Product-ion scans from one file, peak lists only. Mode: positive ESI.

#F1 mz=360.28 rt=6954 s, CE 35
232.98 (44), 234.02 (66), 244.01 (64), 290.05 (41), 315.98 (100), 317.00 (42), 318.92 (51), 336.75 (92), 341.97 (86), 347.73 (36)

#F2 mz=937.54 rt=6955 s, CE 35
780.39 (4), 781.17 (3), 852.66 (3), 873.32 (3), 917.73 (4), 919.58 (100), 920.76 (8), 921.64 (21), 922.94 (9), 923.71 (10)

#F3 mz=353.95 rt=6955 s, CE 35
283.28 (74), 308.95 (27), 311.17 (34), 312.30 (36), 313.13 (38), 330.21 (45), 331.00 (33), 335.29 (100), 336.24 (64), 353.76 (45)

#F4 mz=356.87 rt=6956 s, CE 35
267.95 (23), 285.08 (37), 285.95 (100), 287.02 (34), 296.14 (48), 315.11 (19), 332.77 (28), 338.09 (46), 339.27 (23), 356.93 (19)

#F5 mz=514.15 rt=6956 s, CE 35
205.89 (12), 247.94 (9), 274.02 (20), 297.13 (10), 304.01 (10), 324.17 (6), 334.08 (27), 380.07 (100), 387.17 (6), 496.05 (10)

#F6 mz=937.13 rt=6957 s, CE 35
857.95 (57), 867.02 (24), 917.02 (40), 918.40 (40), 919.39 (47), 920.66 (53), 921.49 (100), 922.31 (79), 923.28 (59), 924.54 (29)

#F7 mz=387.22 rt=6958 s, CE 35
259.27 (2), 320.85 (2), 323.20 (2), 327.13 (2), 331.12 (100), 343.19 (3), 346.05 (2), 363.74 (3), 369.31 (5), 386.94 (4)

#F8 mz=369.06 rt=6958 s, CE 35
277.35 (33), 288.35 (29), 295.48 (27), 298.10 (22), 326.99 (81), 341.29 (37), 350.50 (80), 351.26 (93), 353.38 (44), 369.06 (100)

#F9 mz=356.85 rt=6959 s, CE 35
268.07 (34), 284.81 (59), 285.84 (100), 286.94 (49), 296.09 (24), 315.10 (23), 332.88 (25), 338.26 (56), 339.20 (24), 356.89 (16)

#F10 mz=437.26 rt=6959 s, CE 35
273.11 (6), 303.16 (100), 323.01 (2), 325.09 (2), 377.36 (3), 395.90 (3), 413.58 (2), 419.36 (2), 427.60 (2), 436.95 (3)

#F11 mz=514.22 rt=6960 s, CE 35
205.97 (7), 248.02 (8), 274.16 (14), 297.12 (5), 303.96 (8), 333.97 (30), 380.13 (100), 382.09 (9), 437.97 (8), 496.25 (5)

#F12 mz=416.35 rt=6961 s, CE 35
118.87 (100), 119.91 (83), 132.91 (19), 228.03 (15), 295.09 (27), 296.15 (37), 352.22 (24), 370.08 (19), 387.73 (13), 398.18 (22)

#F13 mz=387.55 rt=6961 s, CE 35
313.04 (1), 316.11 (1), 331.25 (100), 343.30 (2), 346.05 (2), 363.81 (1), 369.18 (3), 370.08 (1), 378.40 (2), 379.58 (2)

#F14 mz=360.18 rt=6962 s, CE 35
233.89 (91), 244.14 (50), 299.98 (68), 316.04 (100), 316.87 (38), 318.78 (42), 337.03 (80), 342.10 (95), 351.25 (53), 359.97 (95)

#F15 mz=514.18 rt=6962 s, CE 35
205.91 (13), 247.94 (11), 274.12 (19), 297.26 (10), 303.98 (9), 334.02 (25), 379.50 (21), 380.11 (100), 386.83 (9), 420.45 (6)

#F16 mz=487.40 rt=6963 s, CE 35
200.09 (52), 318.31 (26), 358.96 (6), 411.13 (100), 425.36 (9), 427.60 (7), 446.04 (6), 469.13 (29), 470.69 (6), 478.19 (6)

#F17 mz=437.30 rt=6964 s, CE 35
259.10 (4), 273.16 (4), 303.14 (100), 323.02 (2), 324.87 (2), 346.93 (2), 377.14 (4), 396.02 (2), 418.94 (4), 436.92 (3)

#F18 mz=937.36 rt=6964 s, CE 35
781.16 (5), 864.94 (5), 917.07 (14), 917.90 (5), 919.50 (100), 921.32 (10), 922.28 (14), 923.12 (6), 924.07 (22), 926.80 (6)

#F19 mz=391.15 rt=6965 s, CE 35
262.31 (19), 278.63 (21), 315.89 (24), 335.09 (24), 346.65 (46), 347.68 (38), 367.72 (35), 373.27 (100), 379.67 (21), 382.76 (21)

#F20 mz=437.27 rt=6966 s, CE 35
231.04 (2), 255.09 (2), 273.05 (5), 287.19 (2), 303.21 (100), 325.01 (2), 347.01 (2), 377.34 (5), 419.16 (4), 437.23 (2)

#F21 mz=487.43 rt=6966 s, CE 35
199.99 (52), 318.21 (29), 359.32 (6), 411.12 (100), 423.20 (6), 425.25 (9), 427.09 (9), 428.11 (6), 469.18 (19), 470.11 (9)

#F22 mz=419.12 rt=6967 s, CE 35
149.01 (52), 274.62 (91), 377.43 (83), 378.16 (49), 395.36 (58), 396.09 (67), 400.26 (66), 401.12 (100), 404.60 (49), 409.68 (56)

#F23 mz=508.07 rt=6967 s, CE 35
378.43 (33), 395.98 (64), 435.02 (40), 441.72 (34), 446.62 (46), 463.66 (44), 467.43 (46), 489.37 (100), 490.29 (82), 491.22 (42)

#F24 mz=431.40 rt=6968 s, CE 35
208.86 (16), 318.92 (49), 320.97 (100), 321.96 (12), 341.11 (12), 343.02 (26), 358.96 (13), 360.63 (85), 413.24 (56), 431.14 (11)

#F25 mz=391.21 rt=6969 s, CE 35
264.06 (39), 271.19 (38), 321.01 (38), 349.85 (88), 362.79 (57), 367.67 (89), 372.55 (64), 373.23 (100), 379.41 (50), 388.26 (45)

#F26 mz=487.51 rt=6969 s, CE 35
200.11 (53), 318.23 (28), 411.08 (100), 415.37 (4), 425.40 (5), 427.29 (6), 446.00 (5), 469.19 (18), 470.14 (6), 487.50 (4)

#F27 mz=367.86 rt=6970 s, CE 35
293.35 (19), 297.45 (39), 307.05 (20), 323.86 (20), 326.15 (49), 343.79 (20), 349.17 (100), 350.24 (47), 363.01 (21), 367.57 (41)

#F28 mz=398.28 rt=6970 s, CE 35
322.18 (40), 338.21 (62), 339.64 (35), 354.67 (47), 357.00 (43), 379.41 (34), 380.16 (100), 383.01 (79), 389.02 (40), 398.04 (34)

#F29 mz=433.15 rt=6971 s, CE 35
210.85 (15), 318.97 (10), 320.91 (100), 322.98 (71), 388.11 (14), 389.02 (12), 413.71 (9), 414.71 (25), 415.37 (60), 432.91 (16)

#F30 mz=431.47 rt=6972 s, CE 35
208.84 (18), 318.85 (55), 320.95 (100), 343.12 (25), 359.86 (17), 360.71 (69), 387.30 (12), 413.19 (72), 414.17 (49), 422.43 (22)

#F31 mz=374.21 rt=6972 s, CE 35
258.06 (25), 314.17 (78), 315.92 (28), 318.11 (28), 330.03 (26), 331.95 (39), 332.96 (53), 350.65 (88), 356.01 (100), 373.97 (36)

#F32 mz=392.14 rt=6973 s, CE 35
148.99 (100), 166.96 (28), 279.03 (41), 320.25 (21), 336.02 (27), 371.64 (19), 373.51 (17), 374.30 (29), 382.74 (20), 391.92 (23)

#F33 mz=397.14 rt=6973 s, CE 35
119.07 (100), 262.91 (13), 318.98 (13), 320.93 (25), 340.97 (18), 356.10 (14), 373.99 (15), 378.79 (41), 379.62 (24), 387.94 (22)

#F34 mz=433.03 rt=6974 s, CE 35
175.06 (5), 320.88 (27), 322.85 (20), 342.34 (4), 365.48 (5), 372.34 (13), 387.24 (5), 389.55 (5), 414.55 (33), 415.25 (100)

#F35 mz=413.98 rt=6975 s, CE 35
279.02 (54), 301.14 (73), 353.99 (53), 357.90 (55), 369.50 (57), 372.55 (51), 390.85 (100), 395.15 (69), 396.36 (90), 413.94 (54)

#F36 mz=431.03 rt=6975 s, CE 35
310.22 (20), 318.98 (62), 320.99 (100), 341.13 (19), 342.07 (19), 359.12 (34), 360.06 (41), 360.88 (26), 370.06 (26), 413.15 (56)

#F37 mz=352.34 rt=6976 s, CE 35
263.64 (15), 275.95 (20), 278.27 (15), 282.18 (100), 308.03 (18), 311.17 (27), 328.94 (32), 330.00 (15), 334.18 (66), 335.27 (15)

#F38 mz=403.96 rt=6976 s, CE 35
260.14 (42), 276.37 (37), 288.13 (40), 330.09 (43), 343.08 (31), 347.07 (40), 361.93 (36), 385.09 (100), 386.12 (58), 394.84 (52)

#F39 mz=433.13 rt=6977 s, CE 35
210.76 (36), 320.98 (78), 323.00 (100), 350.91 (15), 361.74 (13), 362.63 (13), 372.30 (21), 414.48 (20), 415.39 (43), 432.87 (27)

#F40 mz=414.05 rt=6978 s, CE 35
279.13 (52), 301.08 (100), 354.29 (30), 357.53 (38), 369.59 (31), 370.90 (35), 372.84 (32), 390.94 (35), 395.33 (57), 396.12 (75)

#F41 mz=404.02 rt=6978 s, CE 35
260.17 (32), 282.00 (27), 298.32 (44), 332.11 (25), 345.60 (24), 347.21 (24), 360.68 (46), 376.26 (26), 385.36 (100), 386.23 (84)

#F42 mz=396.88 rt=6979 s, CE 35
118.93 (74), 269.12 (38), 278.01 (58), 321.98 (81), 339.22 (35), 339.95 (100), 353.99 (33), 355.09 (38), 378.20 (54), 396.50 (33)

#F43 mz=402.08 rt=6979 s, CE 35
309.36 (36), 328.57 (30), 337.49 (84), 357.90 (30), 359.97 (31), 378.71 (39), 383.37 (100), 384.23 (68), 387.11 (35), 402.22 (35)

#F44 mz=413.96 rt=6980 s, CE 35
279.09 (52), 280.05 (35), 301.30 (100), 339.76 (42), 353.85 (50), 357.97 (52), 369.98 (40), 395.50 (78), 396.51 (64), 413.69 (44)

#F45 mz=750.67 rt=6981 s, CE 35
467.30 (30), 468.34 (32), 475.42 (61), 485.34 (48), 565.58 (44), 622.14 (24), 661.49 (37), 665.59 (100), 732.96 (28), 738.47 (30)

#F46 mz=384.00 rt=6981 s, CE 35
247.19 (30), 309.37 (24), 312.06 (25), 329.54 (22), 340.47 (27), 342.09 (55), 359.62 (100), 365.24 (74), 366.17 (58), 383.86 (73)

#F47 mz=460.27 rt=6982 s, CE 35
295.13 (11), 378.03 (7), 385.69 (5), 392.72 (6), 397.29 (5), 415.22 (100), 418.98 (5), 442.04 (17), 443.31 (8), 451.10 (5)

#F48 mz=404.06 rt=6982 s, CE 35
260.43 (44), 298.37 (39), 330.26 (36), 343.18 (33), 347.15 (29), 361.85 (27), 362.83 (31), 380.84 (44), 385.29 (100), 386.20 (62)

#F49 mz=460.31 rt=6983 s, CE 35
295.01 (7), 378.15 (7), 397.38 (5), 415.21 (100), 436.79 (5), 439.59 (5), 442.19 (13), 443.25 (5), 450.97 (3), 460.67 (4)

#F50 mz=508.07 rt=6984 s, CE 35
303.76 (29), 374.06 (36), 389.31 (25), 395.84 (100), 448.01 (31), 449.33 (27), 466.89 (33), 489.17 (40), 490.15 (85), 491.26 (32)

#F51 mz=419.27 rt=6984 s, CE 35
148.81 (31), 274.74 (77), 292.93 (51), 351.78 (22), 355.02 (24), 359.39 (24), 375.01 (24), 378.16 (90), 396.02 (49), 401.22 (100)

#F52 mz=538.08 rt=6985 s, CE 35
281.09 (27), 281.96 (27), 283.08 (8), 298.63 (37), 299.78 (33), 300.81 (11), 416.14 (7), 417.15 (2), 520.02 (100), 520.92 (22)

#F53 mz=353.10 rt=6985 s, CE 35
280.59 (18), 282.22 (100), 283.26 (43), 309.04 (35), 311.97 (29), 326.65 (19), 329.96 (70), 335.31 (73), 336.41 (17), 352.88 (46)

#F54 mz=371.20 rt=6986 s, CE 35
297.25 (22), 301.11 (26), 315.02 (30), 326.84 (22), 327.76 (31), 329.96 (35), 347.88 (49), 353.03 (100), 355.23 (52), 370.99 (57)

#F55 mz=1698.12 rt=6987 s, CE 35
1003.15 (38), 1203.85 (54), 1205.15 (37), 1406.31 (33), 1417.22 (93), 1509.36 (43), 1567.07 (33), 1579.01 (100), 1630.52 (56), 1634.90 (65)

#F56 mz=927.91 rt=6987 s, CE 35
364.43 (34), 658.09 (27), 758.65 (68), 762.70 (37), 816.47 (60), 850.10 (75), 858.48 (33), 862.74 (28), 896.69 (29), 912.30 (100)

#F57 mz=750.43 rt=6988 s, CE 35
440.27 (50), 467.22 (57), 468.26 (58), 475.47 (87), 485.32 (80), 565.41 (69), 661.75 (65), 665.59 (100), 732.83 (84), 738.73 (45)

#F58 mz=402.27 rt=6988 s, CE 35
330.24 (28), 341.98 (34), 358.05 (36), 378.79 (95), 384.07 (100), 385.36 (41), 386.32 (38), 392.51 (27), 397.02 (26), 401.88 (61)

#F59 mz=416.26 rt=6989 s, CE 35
118.89 (100), 119.93 (21), 126.80 (10), 132.82 (16), 226.93 (8), 247.02 (7), 277.02 (17), 279.03 (6), 295.11 (34), 296.07 (8)

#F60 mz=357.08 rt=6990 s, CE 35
269.05 (54), 285.01 (33), 286.87 (100), 297.20 (21), 313.25 (26), 329.04 (24), 339.27 (37), 347.58 (31), 348.46 (24), 356.81 (57)

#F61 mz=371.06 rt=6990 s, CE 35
288.32 (18), 328.00 (41), 329.28 (16), 330.05 (27), 347.74 (28), 352.40 (100), 353.37 (33), 355.07 (35), 365.64 (19), 370.83 (29)

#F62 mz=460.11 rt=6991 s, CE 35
378.16 (27), 391.91 (25), 392.90 (17), 401.79 (16), 404.15 (21), 415.31 (100), 442.32 (51), 443.50 (20), 445.37 (18), 453.71 (18)

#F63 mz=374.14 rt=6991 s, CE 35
246.88 (55), 299.53 (55), 307.12 (49), 329.99 (80), 331.94 (47), 332.79 (37), 350.05 (60), 350.96 (100), 355.29 (85), 356.31 (96)

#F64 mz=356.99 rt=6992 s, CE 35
227.44 (26), 284.82 (33), 285.87 (45), 286.83 (100), 301.10 (45), 328.12 (30), 332.97 (34), 338.17 (49), 339.22 (48), 356.61 (83)

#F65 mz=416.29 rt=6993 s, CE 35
119.00 (100), 119.97 (18), 126.80 (11), 132.90 (17), 226.89 (7), 246.97 (8), 277.07 (17), 295.12 (34), 296.21 (9), 351.23 (7)

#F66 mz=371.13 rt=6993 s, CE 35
296.96 (38), 301.05 (50), 315.14 (39), 328.06 (76), 332.93 (37), 347.64 (99), 352.41 (45), 353.26 (100), 355.21 (38), 358.95 (36)

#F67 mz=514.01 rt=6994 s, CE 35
206.06 (30), 248.13 (23), 274.19 (37), 297.27 (28), 303.88 (20), 333.97 (46), 380.00 (100), 386.82 (20), 453.21 (25), 468.20 (28)

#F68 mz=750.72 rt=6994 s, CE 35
467.30 (38), 468.39 (30), 475.40 (36), 485.34 (45), 565.60 (32), 622.09 (19), 661.50 (42), 665.64 (100), 732.77 (27), 738.78 (22)

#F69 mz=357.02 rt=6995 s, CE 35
173.15 (25), 269.11 (29), 280.25 (22), 284.91 (26), 285.99 (47), 287.01 (100), 314.20 (23), 328.06 (24), 338.25 (49), 356.97 (45)

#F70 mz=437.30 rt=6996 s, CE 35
231.03 (2), 259.07 (2), 273.19 (2), 287.17 (1), 303.10 (100), 304.28 (2), 347.20 (1), 363.19 (1), 377.18 (7), 419.13 (2)

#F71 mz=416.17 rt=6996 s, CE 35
118.84 (100), 126.92 (11), 132.89 (16), 151.02 (6), 227.06 (7), 247.01 (8), 276.99 (17), 279.10 (6), 295.09 (42), 351.22 (5)

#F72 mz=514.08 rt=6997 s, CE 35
205.81 (20), 247.93 (16), 260.16 (12), 274.01 (30), 297.04 (16), 304.09 (18), 333.97 (33), 380.03 (100), 453.18 (13), 468.07 (12)

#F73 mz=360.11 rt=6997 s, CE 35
233.92 (66), 270.08 (37), 287.91 (64), 300.13 (37), 304.19 (40), 315.91 (76), 316.89 (31), 336.77 (40), 341.64 (100), 360.44 (65)

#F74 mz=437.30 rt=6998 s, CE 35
229.06 (1), 231.01 (3), 259.05 (2), 273.06 (1), 303.14 (100), 304.27 (2), 349.26 (1), 377.27 (4), 419.34 (1)

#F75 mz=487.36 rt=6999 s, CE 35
200.06 (54), 318.37 (36), 411.11 (100), 423.39 (3), 425.39 (6), 426.52 (5), 427.44 (4), 442.60 (5), 459.09 (3), 468.97 (11)

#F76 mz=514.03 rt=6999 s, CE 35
206.05 (25), 248.07 (23), 260.01 (14), 274.03 (26), 297.18 (13), 303.95 (20), 333.86 (45), 379.91 (100), 453.22 (15), 468.14 (17)

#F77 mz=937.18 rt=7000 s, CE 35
698.84 (15), 820.91 (21), 849.16 (16), 859.79 (15), 874.91 (26), 916.79 (35), 918.53 (27), 919.46 (18), 921.62 (100), 923.42 (17)

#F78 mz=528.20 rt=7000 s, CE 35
229.73 (5), 259.77 (9), 324.08 (6), 333.96 (15), 361.99 (5), 381.96 (5), 383.87 (9), 393.98 (82), 468.25 (100), 510.14 (7)

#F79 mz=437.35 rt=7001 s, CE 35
228.97 (1), 230.95 (2), 259.18 (4), 273.20 (2), 303.14 (100), 304.19 (5), 349.31 (2), 377.22 (5), 419.30 (2)

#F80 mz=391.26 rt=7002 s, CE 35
257.13 (45), 263.44 (87), 323.93 (42), 346.88 (77), 350.12 (65), 367.56 (44), 373.21 (100), 374.13 (45), 383.46 (56), 388.82 (42)

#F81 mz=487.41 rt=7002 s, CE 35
200.07 (52), 318.29 (23), 354.20 (3), 411.16 (100), 425.31 (6), 426.65 (3), 427.26 (4), 445.83 (3), 469.27 (12), 470.34 (4)

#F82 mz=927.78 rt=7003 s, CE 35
325.05 (29), 542.51 (31), 695.40 (26), 769.31 (93), 813.23 (100), 837.80 (24), 861.53 (31), 909.36 (14), 910.79 (53), 912.39 (47)

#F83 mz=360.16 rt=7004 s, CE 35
234.02 (48), 244.00 (43), 285.57 (31), 298.47 (38), 315.90 (75), 331.95 (50), 334.06 (34), 336.73 (36), 342.33 (47), 360.15 (100)

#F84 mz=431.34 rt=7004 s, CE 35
318.97 (39), 321.00 (100), 342.17 (32), 343.04 (38), 359.00 (11), 360.15 (41), 360.92 (58), 367.44 (13), 413.19 (40), 421.36 (14)

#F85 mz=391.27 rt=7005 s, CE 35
211.08 (32), 263.13 (33), 264.11 (25), 319.03 (38), 334.83 (49), 347.05 (31), 349.43 (40), 367.75 (43), 373.06 (100), 382.22 (28)

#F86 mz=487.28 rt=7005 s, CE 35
200.08 (50), 318.12 (21), 411.15 (100), 425.28 (7), 427.37 (7), 430.33 (3), 445.59 (3), 468.27 (4), 469.08 (9), 478.02 (5)

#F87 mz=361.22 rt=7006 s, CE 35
233.96 (65), 285.00 (32), 302.19 (28), 317.00 (73), 317.79 (76), 319.01 (26), 343.01 (100), 343.90 (29), 346.42 (26), 360.97 (34)

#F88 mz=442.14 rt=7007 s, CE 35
307.47 (96), 368.04 (31), 368.94 (57), 374.65 (100), 380.17 (30), 385.76 (71), 386.93 (28), 398.43 (26), 403.76 (89), 424.02 (41)

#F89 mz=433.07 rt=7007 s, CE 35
208.91 (24), 313.35 (25), 321.08 (79), 323.00 (100), 360.14 (24), 365.59 (42), 392.42 (28), 414.43 (40), 415.54 (92), 418.32 (38)

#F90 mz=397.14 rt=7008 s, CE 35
118.87 (100), 263.23 (12), 277.27 (5), 305.28 (7), 320.89 (5), 336.34 (7), 341.15 (5), 352.65 (7), 379.49 (10), 390.83 (6)

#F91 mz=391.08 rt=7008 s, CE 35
310.47 (40), 318.52 (37), 331.18 (37), 332.09 (48), 346.57 (34), 362.78 (34), 367.97 (48), 372.43 (63), 373.23 (50), 391.11 (100)

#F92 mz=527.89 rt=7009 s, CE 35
382.00 (5), 393.16 (8), 394.11 (24), 415.33 (5), 453.02 (9), 466.96 (8), 468.18 (100), 483.12 (11), 509.23 (9), 510.29 (8)

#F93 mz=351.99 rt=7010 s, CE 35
273.97 (45), 277.36 (25), 282.16 (100), 293.93 (25), 307.76 (27), 310.16 (29), 311.54 (22), 333.20 (68), 334.14 (37), 352.26 (28)

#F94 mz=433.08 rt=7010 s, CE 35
277.79 (23), 320.85 (100), 322.75 (67), 360.42 (37), 361.28 (25), 372.03 (24), 387.78 (26), 405.85 (49), 415.30 (79), 432.87 (87)

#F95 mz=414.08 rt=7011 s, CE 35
279.15 (100), 301.08 (74), 339.93 (36), 340.79 (35), 357.66 (57), 369.81 (37), 370.82 (46), 395.33 (62), 396.20 (57), 413.86 (37)

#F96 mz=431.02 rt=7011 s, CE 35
319.00 (27), 320.91 (57), 342.11 (34), 343.06 (46), 358.81 (42), 359.75 (100), 360.63 (81), 412.24 (19), 413.25 (38), 430.71 (23)

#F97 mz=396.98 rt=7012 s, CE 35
118.98 (100), 263.12 (21), 269.18 (19), 277.11 (11), 321.98 (23), 336.36 (10), 339.87 (44), 378.19 (12), 379.14 (16), 385.49 (10)

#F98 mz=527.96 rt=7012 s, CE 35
324.16 (5), 333.96 (8), 392.95 (4), 394.06 (28), 453.38 (5), 467.11 (7), 468.22 (100), 483.15 (7), 509.37 (6), 510.22 (5)

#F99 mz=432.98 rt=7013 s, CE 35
322.72 (82), 363.68 (54), 365.74 (60), 378.12 (47), 389.54 (77), 407.25 (66), 414.32 (89), 415.14 (76), 423.35 (49), 433.00 (100)

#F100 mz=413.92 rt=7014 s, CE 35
132.95 (24), 278.95 (100), 301.20 (62), 325.89 (26), 339.81 (18), 357.92 (29), 370.01 (21), 375.69 (25), 395.16 (37), 396.21 (28)
